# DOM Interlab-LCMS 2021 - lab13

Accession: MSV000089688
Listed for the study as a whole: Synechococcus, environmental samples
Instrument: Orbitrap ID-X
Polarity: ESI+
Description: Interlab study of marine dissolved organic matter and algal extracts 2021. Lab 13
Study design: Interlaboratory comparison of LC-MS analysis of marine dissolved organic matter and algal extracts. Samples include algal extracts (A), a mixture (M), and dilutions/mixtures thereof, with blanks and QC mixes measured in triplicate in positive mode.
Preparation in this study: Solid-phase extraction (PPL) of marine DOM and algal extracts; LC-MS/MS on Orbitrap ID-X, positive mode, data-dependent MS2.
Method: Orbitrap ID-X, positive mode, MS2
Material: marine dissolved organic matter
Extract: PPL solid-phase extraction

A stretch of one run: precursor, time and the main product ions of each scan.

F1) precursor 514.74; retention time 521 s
{401.56, 36}
{419.59, 55}
{433.58, 41}
{447.61, 66}
{447.64, 40}
{465.64, 77}
{479.67, 100}
{479.70, 55}
{497.70, 38}
{514.86, 37}

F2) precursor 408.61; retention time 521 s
{313.45, 42}
{317.45, 34}
{331.48, 46}
{345.51, 36}
{359.51, 57}
{373.53, 66}
{377.53, 34}
{391.56, 100}
{408.57, 34}
{408.61, 44}

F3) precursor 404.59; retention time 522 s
{153.24, 49}
{277.38, 51}
{295.41, 59}
{309.44, 48}
{337.46, 70}
{355.49, 88}
{369.52, 86}
{387.55, 79}
{404.57, 63}
{404.68, 100}

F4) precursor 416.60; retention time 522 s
{163.24, 43}
{289.39, 55}
{321.45, 62}
{335.44, 45}
{339.48, 62}
{349.47, 62}
{349.51, 61}
{367.50, 100}
{381.53, 67}
{381.57, 51}

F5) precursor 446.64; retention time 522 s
{319.43, 63}
{337.46, 54}
{351.49, 71}
{365.49, 50}
{379.51, 70}
{379.55, 54}
{397.54, 100}
{411.57, 83}
{446.63, 44}
{446.66, 49}

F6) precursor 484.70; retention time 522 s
{389.55, 53}
{403.57, 40}
{417.57, 62}
{417.60, 44}
{431.63, 40}
{435.60, 100}
{449.63, 90}
{449.66, 75}
{467.65, 65}
{467.69, 41}

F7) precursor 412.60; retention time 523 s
{303.42, 54}
{317.45, 61}
{335.48, 56}
{345.48, 67}
{363.50, 100}
{377.53, 92}
{377.57, 52}
{395.56, 99}
{395.60, 42}
{412.69, 59}

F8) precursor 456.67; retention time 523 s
{349.47, 44}
{363.50, 50}
{381.53, 44}
{391.53, 67}
{391.56, 43}
{409.56, 100}
{409.59, 38}
{423.58, 79}
{423.62, 68}
{441.61, 51}

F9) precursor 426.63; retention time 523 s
{317.45, 34}
{331.48, 53}
{349.51, 45}
{359.51, 57}
{363.54, 42}
{377.53, 79}
{391.56, 100}
{409.55, 38}
{409.59, 97}
{426.64, 34}

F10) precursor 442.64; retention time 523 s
{317.45, 44}
{349.47, 46}
{349.51, 62}
{377.53, 90}
{391.56, 45}
{395.53, 65}
{395.56, 86}
{409.56, 40}
{409.59, 100}
{427.62, 52}

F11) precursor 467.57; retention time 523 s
{85.15, 20}
{93.16, 17}
{373.53, 18}
{401.56, 17}
{419.59, 21}
{433.62, 33}
{451.61, 20}
{451.64, 34}
{467.57, 100}
{467.65, 27}

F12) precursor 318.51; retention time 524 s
{115.15, 13}
{137.20, 16}
{137.23, 22}
{173.27, 11}
{191.30, 41}
{209.32, 14}
{219.32, 100}
{237.35, 51}
{251.38, 22}
{318.59, 17}

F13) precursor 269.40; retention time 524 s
{107.19, 27}
{121.22, 23}
{123.20, 23}
{149.24, 29}
{167.27, 40}
{177.27, 20}
{191.30, 23}
{195.30, 100}
{209.32, 22}
{237.35, 58}

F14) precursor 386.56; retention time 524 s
{231.33, 35}
{259.35, 37}
{277.38, 33}
{291.41, 59}
{309.44, 37}
{319.43, 38}
{337.46, 69}
{351.49, 38}
{369.52, 44}
{386.57, 100}

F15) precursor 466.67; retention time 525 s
{371.52, 51}
{417.57, 75}
{417.60, 46}
{431.60, 69}
{431.63, 88}
{448.71, 56}
{449.63, 100}
{449.66, 73}
{466.67, 62}
{466.74, 60}

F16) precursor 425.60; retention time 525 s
{271.40, 35}
{331.48, 54}
{347.49, 33}
{359.51, 49}
{363.54, 40}
{377.53, 68}
{391.56, 100}
{409.56, 41}
{409.59, 89}
{425.60, 46}

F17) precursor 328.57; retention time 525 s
{81.15, 8}
{95.18, 17}
{98.19, 10}
{123.20, 18}
{140.25, 39}
{141.23, 21}
{158.27, 81}
{176.30, 44}
{311.53, 10}
{328.57, 100}

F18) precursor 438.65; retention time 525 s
{329.46, 37}
{343.49, 53}
{361.52, 43}
{371.52, 49}
{375.55, 38}
{389.55, 65}
{403.58, 84}
{421.57, 27}
{421.60, 100}
{438.65, 46}

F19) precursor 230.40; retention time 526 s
{69.14, 24}
{81.15, 7}
{93.16, 11}
{97.16, 10}
{107.19, 10}
{135.25, 39}
{152.29, 17}
{153.28, 23}
{170.32, 8}
{198.35, 100}

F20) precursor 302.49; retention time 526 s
{67.12, 28}
{123.20, 20}
{151.22, 21}
{171.29, 19}
{189.31, 47}
{207.34, 72}
{217.34, 43}
{235.37, 73}
{253.39, 100}
{285.45, 19}

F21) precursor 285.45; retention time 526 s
{67.12, 26}
{123.20, 38}
{147.26, 39}
{151.23, 24}
{171.29, 27}
{189.31, 100}
{207.34, 78}
{217.34, 50}
{235.37, 85}
{253.39, 37}

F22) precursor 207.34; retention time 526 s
{85.04, 100}
{89.15, 11}
{103.07, 21}
{119.20, 13}
{126.11, 26}
{144.14, 18}
{147.26, 21}
{161.29, 13}
{189.31, 11}
{207.34, 18}

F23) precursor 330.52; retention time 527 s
{95.18, 16}
{140.25, 15}
{158.27, 25}
{159.28, 28}
{160.28, 14}
{257.39, 18}
{276.51, 20}
{294.54, 20}
{330.58, 100}
{330.63, 19}

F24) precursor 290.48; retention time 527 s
{81.15, 20}
{135.25, 19}
{159.27, 43}
{177.30, 100}
{195.33, 24}
{205.33, 20}
{209.36, 79}
{223.35, 29}
{237.38, 16}
{255.41, 20}

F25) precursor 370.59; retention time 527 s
{205.33, 16}
{233.35, 21}
{251.38, 16}
{293.43, 16}
{321.45, 18}
{335.52, 100}
{336.52, 20}
{353.51, 17}
{353.55, 18}
{370.64, 22}

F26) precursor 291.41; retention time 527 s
{160.28, 44}
{178.31, 100}
{210.37, 94}
{217.34, 38}
{224.36, 39}
{229.37, 43}
{231.33, 56}
{273.42, 42}
{291.41, 58}
{291.45, 80}

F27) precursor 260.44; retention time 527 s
{81.15, 4}
{107.19, 4}
{111.19, 6}
{147.26, 12}
{151.26, 6}
{165.29, 13}
{183.32, 58}
{193.31, 5}
{211.34, 100}

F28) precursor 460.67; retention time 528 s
{173.54, 57}
{315.44, 53}
{333.46, 59}
{361.49, 62}
{365.52, 57}
{393.54, 80}
{411.57, 94}
{425.60, 100}
{443.64, 58}
{460.69, 53}

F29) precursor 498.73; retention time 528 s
{405.56, 58}
{433.58, 61}
{433.62, 91}
{447.64, 45}
{451.61, 84}
{451.64, 68}
{465.64, 71}
{465.67, 100}
{483.67, 49}
{483.70, 54}

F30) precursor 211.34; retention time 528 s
{81.15, 29}
{105.17, 39}
{107.19, 30}
{133.23, 100}
{147.26, 34}
{151.26, 86}
{165.29, 36}
{179.28, 94}
{183.32, 72}
{211.34, 86}

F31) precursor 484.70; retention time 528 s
{375.52, 45}
{389.55, 63}
{417.57, 73}
{417.60, 50}
{435.60, 92}
{435.63, 48}
{449.63, 100}
{449.66, 73}
{467.65, 60}
{467.69, 42}

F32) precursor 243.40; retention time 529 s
{57.09, 15}
{81.15, 13}
{105.17, 13}
{107.19, 15}
{111.19, 16}
{147.26, 28}
{165.29, 29}
{175.19, 16}
{183.32, 100}
{211.34, 80}

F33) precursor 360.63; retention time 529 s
{95.18, 30}
{123.20, 18}
{140.25, 53}
{155.26, 16}
{158.27, 100}
{172.30, 56}
{190.33, 67}
{324.57, 45}
{342.60, 97}
{343.61, 17}

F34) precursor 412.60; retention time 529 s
{317.45, 65}
{317.49, 45}
{335.48, 57}
{345.48, 51}
{345.51, 64}
{349.51, 52}
{363.50, 94}
{377.53, 91}
{377.57, 95}
{395.56, 100}

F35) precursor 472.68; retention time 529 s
{317.45, 42}
{345.48, 54}
{363.50, 50}
{373.50, 45}
{377.53, 64}
{405.56, 82}
{423.58, 98}
{437.61, 100}
{437.65, 51}
{455.64, 61}

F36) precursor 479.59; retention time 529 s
{89.13, 29}
{91.14, 14}
{93.16, 15}
{105.17, 20}
{117.19, 16}
{119.20, 19}
{131.22, 14}
{211.36, 15}
{479.59, 100}
{479.66, 21}

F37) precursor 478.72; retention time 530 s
{89.13, 100}
{93.16, 68}
{105.17, 66}
{117.19, 48}
{119.20, 63}
{131.22, 53}
{143.23, 44}
{157.26, 50}
{159.27, 45}
{211.36, 47}

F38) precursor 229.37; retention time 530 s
{81.15, 6}
{105.17, 10}
{107.19, 7}
{109.21, 12}
{119.20, 7}
{133.23, 50}
{151.26, 72}
{161.26, 12}
{179.28, 100}
{211.34, 24}

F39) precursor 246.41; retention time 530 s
{109.21, 8}
{133.23, 33}
{151.26, 46}
{161.26, 8}
{179.28, 100}
{183.32, 7}
{197.31, 6}
{211.34, 43}
{215.34, 9}
{229.37, 15}

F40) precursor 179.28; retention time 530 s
{79.13, 10}
{81.15, 18}
{91.14, 20}
{93.16, 11}
{105.17, 44}
{123.20, 10}
{133.23, 100}
{151.26, 99}
{161.26, 17}
{179.28, 47}

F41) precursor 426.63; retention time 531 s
{299.42, 41}
{317.45, 39}
{331.48, 69}
{349.51, 44}
{359.51, 68}
{363.54, 42}
{377.53, 85}
{391.56, 100}
{409.56, 40}
{409.59, 94}

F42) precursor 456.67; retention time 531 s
{329.46, 45}
{343.49, 40}
{347.49, 41}
{361.52, 64}
{379.55, 44}
{389.55, 69}
{407.54, 44}
{407.57, 94}
{421.60, 100}
{439.63, 79}

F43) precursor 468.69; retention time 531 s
{341.48, 37}
{359.51, 36}
{373.54, 46}
{391.56, 43}
{401.56, 63}
{405.59, 42}
{419.59, 78}
{433.62, 100}
{433.65, 56}
{451.64, 92}

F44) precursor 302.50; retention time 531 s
{109.17, 8}
{137.20, 16}
{147.26, 30}
{171.29, 30}
{189.31, 49}
{207.34, 100}
{217.34, 21}
{235.37, 30}
{253.39, 57}
{285.45, 24}

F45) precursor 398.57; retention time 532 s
{127.20, 82}
{303.46, 64}
{321.45, 63}
{331.48, 71}
{349.47, 100}
{349.51, 66}
{363.50, 61}
{363.54, 90}
{381.53, 87}
{381.57, 68}

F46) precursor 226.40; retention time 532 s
{55.11, 5}
{85.04, 10}
{110.21, 9}
{118.10, 6}
{138.23, 8}
{144.14, 5}
{180.35, 23}
{198.38, 5}
{208.38, 54}
{226.40, 100}

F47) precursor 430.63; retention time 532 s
{303.42, 46}
{321.45, 38}
{335.48, 59}
{349.47, 33}
{353.51, 38}
{363.50, 65}
{381.53, 100}
{395.56, 79}
{395.60, 33}
{413.59, 46}

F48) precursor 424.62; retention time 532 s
{329.46, 44}
{347.49, 48}
{357.49, 37}
{361.52, 42}
{375.52, 72}
{389.54, 67}
{389.58, 40}
{407.57, 100}
{407.61, 36}
{424.62, 36}

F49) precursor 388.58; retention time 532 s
{233.35, 20}
{261.37, 24}
{279.40, 23}
{293.43, 29}
{303.46, 18}
{307.42, 21}
{321.45, 25}
{339.48, 37}
{353.51, 25}
{388.59, 100}

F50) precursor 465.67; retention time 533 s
{371.52, 38}
{413.61, 30}
{417.57, 47}
{431.60, 53}
{431.63, 75}
{448.65, 31}
{449.63, 67}
{449.66, 48}
{465.63, 100}
{465.67, 70}

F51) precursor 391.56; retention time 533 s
{149.17, 100}
{299.42, 18}
{311.42, 18}
{313.45, 23}
{359.51, 19}
{373.53, 19}
{375.55, 24}
{391.53, 33}
{391.56, 60}
{391.60, 18}

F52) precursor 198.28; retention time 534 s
{56.11, 6}
{74.08, 4}
{83.14, 17}
{91.12, 17}
{108.16, 10}
{116.14, 4}
{125.21, 5}
{150.23, 3}
{156.21, 5}
{198.28, 100}

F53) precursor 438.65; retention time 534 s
{329.46, 31}
{343.49, 47}
{361.52, 45}
{371.52, 40}
{375.55, 42}
{389.55, 67}
{403.58, 77}
{403.61, 36}
{421.60, 100}
{438.65, 40}

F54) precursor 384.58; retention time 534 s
{229.35, 61}
{289.43, 59}
{307.42, 52}
{307.46, 52}
{317.45, 71}
{321.49, 55}
{335.44, 58}
{335.48, 99}
{349.51, 98}
{367.54, 100}

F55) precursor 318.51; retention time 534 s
{163.27, 8}
{177.27, 25}
{191.30, 31}
{195.29, 12}
{209.32, 24}
{219.32, 25}
{237.35, 15}
{251.38, 100}
{252.38, 9}
{283.43, 13}

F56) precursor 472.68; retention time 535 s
{107.16, 52}
{171.25, 70}
{197.29, 77}
{211.32, 55}
{247.33, 100}
{265.36, 31}
{365.54, 28}
{419.58, 54}
{423.58, 33}
{437.61, 35}

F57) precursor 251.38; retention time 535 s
{81.15, 33}
{107.16, 35}
{135.18, 36}
{149.24, 45}
{173.27, 37}
{177.27, 100}
{191.30, 100}
{209.32, 33}
{219.32, 95}
{251.38, 53}

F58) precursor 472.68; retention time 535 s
{107.16, 52}
{171.25, 72}
{197.29, 81}
{211.32, 58}
{247.33, 100}
{265.36, 31}
{405.56, 25}
{419.58, 54}
{423.58, 36}
{437.61, 40}

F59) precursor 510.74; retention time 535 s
{173.54, 46}
{415.59, 48}
{443.61, 54}
{457.67, 38}
{461.64, 63}
{475.67, 100}
{475.70, 74}
{493.70, 79}
{493.73, 49}
{494.70, 43}

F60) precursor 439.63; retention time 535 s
{345.51, 56}
{363.50, 44}
{373.53, 54}
{391.53, 69}
{391.56, 62}
{405.56, 58}
{405.59, 100}
{423.58, 76}
{423.62, 80}
{439.63, 53}

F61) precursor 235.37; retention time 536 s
{119.20, 17}
{133.23, 19}
{147.26, 17}
{149.21, 37}
{151.22, 35}
{175.29, 36}
{189.31, 27}
{207.34, 23}
{217.34, 49}
{235.37, 100}

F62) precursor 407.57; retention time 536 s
{173.54, 29}
{313.45, 27}
{329.50, 27}
{347.49, 26}
{373.53, 50}
{375.52, 28}
{389.54, 27}
{391.56, 74}
{407.57, 100}
{407.61, 45}

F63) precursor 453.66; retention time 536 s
{359.50, 64}
{377.53, 50}
{387.53, 56}
{387.56, 37}
{391.56, 50}
{405.56, 90}
{419.59, 83}
{419.62, 81}
{437.61, 100}
{437.65, 49}

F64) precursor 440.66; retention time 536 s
{315.43, 38}
{333.46, 44}
{347.49, 52}
{365.52, 50}
{375.52, 65}
{379.55, 43}
{393.54, 100}
{407.57, 76}
{407.61, 47}
{425.60, 78}

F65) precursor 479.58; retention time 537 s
{93.16, 24}
{119.20, 20}
{133.23, 20}
{143.23, 21}
{431.60, 26}
{445.63, 36}
{463.66, 37}
{479.59, 100}
{479.63, 32}
{479.66, 99}

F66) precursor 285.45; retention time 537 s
{123.20, 16}
{147.26, 15}
{171.29, 13}
{175.29, 18}
{189.31, 31}
{199.31, 13}
{207.34, 43}
{217.34, 47}
{235.37, 100}
{253.39, 43}

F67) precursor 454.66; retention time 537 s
{345.48, 43}
{359.51, 52}
{377.53, 46}
{387.53, 46}
{387.56, 47}
{405.56, 90}
{419.59, 76}
{419.62, 75}
{437.61, 100}
{437.65, 58}

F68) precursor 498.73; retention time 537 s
{117.21, 100}
{175.31, 56}
{405.56, 41}
{433.58, 54}
{433.61, 64}
{451.61, 63}
{451.64, 47}
{465.64, 55}
{465.67, 59}
{483.83, 56}

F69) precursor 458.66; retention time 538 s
{331.45, 45}
{349.47, 50}
{363.50, 62}
{391.53, 58}
{391.56, 64}
{409.56, 100}
{409.59, 55}
{423.58, 80}
{423.62, 73}
{441.61, 49}

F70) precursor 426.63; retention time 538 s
{301.44, 43}
{333.50, 60}
{351.49, 47}
{361.52, 75}
{379.51, 84}
{379.55, 82}
{393.54, 51}
{393.58, 100}
{411.57, 61}
{411.61, 70}

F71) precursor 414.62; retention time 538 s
{259.39, 42}
{287.41, 44}
{305.44, 41}
{319.47, 64}
{347.49, 66}
{351.53, 41}
{365.48, 44}
{365.52, 88}
{379.55, 100}
{397.58, 60}

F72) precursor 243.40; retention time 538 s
{95.14, 96}
{99.14, 32}
{105.17, 17}
{107.19, 26}
{133.23, 16}
{147.26, 42}
{151.26, 15}
{165.29, 23}
{193.31, 69}
{211.34, 100}

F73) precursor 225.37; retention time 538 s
{91.14, 13}
{95.14, 100}
{97.16, 14}
{105.17, 13}
{109.17, 12}
{133.23, 15}
{135.21, 14}
{147.26, 17}
{151.26, 15}
{193.31, 30}

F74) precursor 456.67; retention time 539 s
{349.47, 63}
{363.50, 61}
{363.54, 59}
{377.50, 60}
{391.53, 73}
{391.56, 95}
{409.56, 100}
{409.59, 76}
{423.58, 72}
{423.62, 88}

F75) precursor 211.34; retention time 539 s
{81.15, 18}
{91.14, 16}
{95.14, 100}
{97.16, 21}
{105.17, 18}
{133.23, 21}
{151.26, 30}
{179.28, 20}
{193.31, 23}
{211.34, 38}

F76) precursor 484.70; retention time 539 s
{331.48, 38}
{359.50, 53}
{373.53, 38}
{391.56, 51}
{419.59, 76}
{437.58, 41}
{437.61, 100}
{451.61, 45}
{451.64, 98}
{451.68, 39}

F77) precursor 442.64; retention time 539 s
{317.45, 50}
{335.48, 41}
{349.51, 55}
{363.50, 42}
{367.54, 41}
{377.53, 85}
{395.53, 72}
{395.56, 96}
{409.59, 100}
{427.62, 51}

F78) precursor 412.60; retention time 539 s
{303.42, 48}
{317.45, 63}
{335.48, 60}
{345.48, 58}
{345.51, 39}
{349.51, 41}
{363.50, 96}
{377.53, 74}
{377.57, 62}
{395.56, 100}

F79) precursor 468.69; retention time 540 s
{341.48, 35}
{373.53, 61}
{391.56, 39}
{401.56, 55}
{405.59, 36}
{419.59, 87}
{433.62, 100}
{433.65, 50}
{451.64, 77}
{468.69, 34}

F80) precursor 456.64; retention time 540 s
{301.44, 45}
{347.49, 51}
{361.52, 64}
{375.52, 47}
{389.55, 86}
{407.54, 64}
{407.57, 95}
{421.60, 100}
{439.60, 44}
{439.63, 83}

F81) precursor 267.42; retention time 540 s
{93.16, 27}
{95.14, 25}
{97.16, 36}
{189.31, 31}
{193.31, 33}
{207.34, 96}
{217.34, 52}
{235.37, 100}
{249.40, 20}
{267.42, 84}

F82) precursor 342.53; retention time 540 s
{105.17, 30}
{163.24, 23}
{187.30, 20}
{215.32, 17}
{233.35, 19}
{247.38, 32}
{261.37, 19}
{275.40, 44}
{293.43, 100}
{325.49, 37}

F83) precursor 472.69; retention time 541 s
{165.25, 43}
{345.48, 42}
{363.50, 43}
{377.53, 61}
{391.53, 42}
{405.56, 74}
{423.58, 100}
{437.61, 79}
{437.65, 44}
{455.64, 59}

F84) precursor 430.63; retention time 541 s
{303.42, 52}
{321.45, 46}
{335.48, 56}
{349.47, 50}
{353.51, 56}
{363.50, 70}
{381.53, 100}
{395.56, 76}
{413.59, 52}
{430.72, 79}

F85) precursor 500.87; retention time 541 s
{117.21, 100}
{175.31, 55}
{233.41, 30}
{433.62, 15}
{451.61, 15}
{451.64, 19}
{465.64, 11}
{465.67, 19}
{483.83, 46}
{484.84, 18}

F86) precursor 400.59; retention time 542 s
{235.33, 33}
{245.36, 44}
{273.38, 42}
{291.41, 52}
{305.44, 70}
{323.47, 46}
{333.46, 54}
{351.49, 100}
{365.52, 69}
{383.55, 58}

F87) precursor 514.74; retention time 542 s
{387.53, 49}
{419.59, 62}
{433.58, 51}
{447.61, 61}
{447.64, 55}
{465.64, 100}
{465.67, 50}
{479.67, 91}
{479.70, 96}
{480.67, 52}

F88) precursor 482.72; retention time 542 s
{373.53, 44}
{387.56, 65}
{415.59, 69}
{429.62, 47}
{433.58, 64}
{433.61, 87}
{447.64, 100}
{465.64, 55}
{465.67, 96}
{482.72, 42}

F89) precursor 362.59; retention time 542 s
{88.13, 19}
{129.20, 18}
{173.25, 23}
{174.26, 44}
{175.25, 24}
{192.29, 69}
{210.32, 62}
{331.48, 20}
{345.51, 26}
{362.59, 100}

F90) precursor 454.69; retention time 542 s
{345.48, 19}
{377.53, 17}
{387.56, 20}
{405.56, 31}
{405.59, 21}
{419.59, 24}
{419.62, 32}
{437.61, 28}
{437.65, 21}
{454.75, 100}

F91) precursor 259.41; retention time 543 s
{93.16, 8}
{107.19, 17}
{111.15, 100}
{121.22, 32}
{131.22, 19}
{149.24, 99}
{177.27, 18}
{181.30, 13}
{195.30, 75}
{227.35, 16}

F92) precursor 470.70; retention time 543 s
{375.52, 53}
{375.55, 45}
{393.54, 48}
{403.57, 71}
{421.57, 77}
{421.60, 71}
{435.60, 50}
{435.63, 100}
{453.62, 61}
{453.66, 69}

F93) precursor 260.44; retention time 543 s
{57.09, 34}
{101.12, 66}
{111.15, 50}
{111.23, 48}
{137.23, 41}
{150.25, 69}
{165.29, 66}
{193.31, 100}
{196.30, 45}
{211.34, 67}

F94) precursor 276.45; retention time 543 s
{107.19, 9}
{111.15, 80}
{121.22, 17}
{131.22, 13}
{149.24, 78}
{177.27, 17}
{181.30, 14}
{195.29, 100}
{227.35, 74}
{259.41, 5}

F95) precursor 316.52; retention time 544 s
{95.14, 9}
{99.14, 10}
{111.15, 10}
{149.24, 9}
{189.31, 7}
{207.34, 30}
{221.37, 12}
{249.40, 100}
{250.40, 9}
{281.45, 14}

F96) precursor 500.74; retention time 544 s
{115.19, 10}
{117.21, 100}
{175.31, 58}
{233.41, 26}
{291.51, 8}
{451.61, 8}
{465.67, 9}
{483.83, 52}
{484.84, 8}
{500.88, 13}

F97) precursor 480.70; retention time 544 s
{385.55, 66}
{403.57, 42}
{413.57, 51}
{431.60, 85}
{445.63, 92}
{445.66, 87}
{463.66, 100}
{463.69, 75}
{480.70, 41}
{480.74, 44}

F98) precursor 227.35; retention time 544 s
{79.13, 10}
{93.16, 9}
{107.19, 10}
{111.15, 100}
{121.22, 21}
{131.22, 11}
{149.24, 90}
{167.27, 9}
{177.27, 10}
{195.30, 36}

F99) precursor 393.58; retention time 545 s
{315.47, 14}
{343.49, 15}
{359.54, 19}
{361.52, 15}
{375.55, 15}
{377.53, 24}
{377.57, 20}
{393.54, 34}
{393.58, 28}
{393.61, 100}

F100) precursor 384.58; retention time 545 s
{229.35, 51}
{275.40, 51}
{289.43, 58}
{307.46, 75}
{317.45, 53}
{335.44, 57}
{335.48, 100}
{349.51, 74}
{367.50, 52}
{367.54, 99}
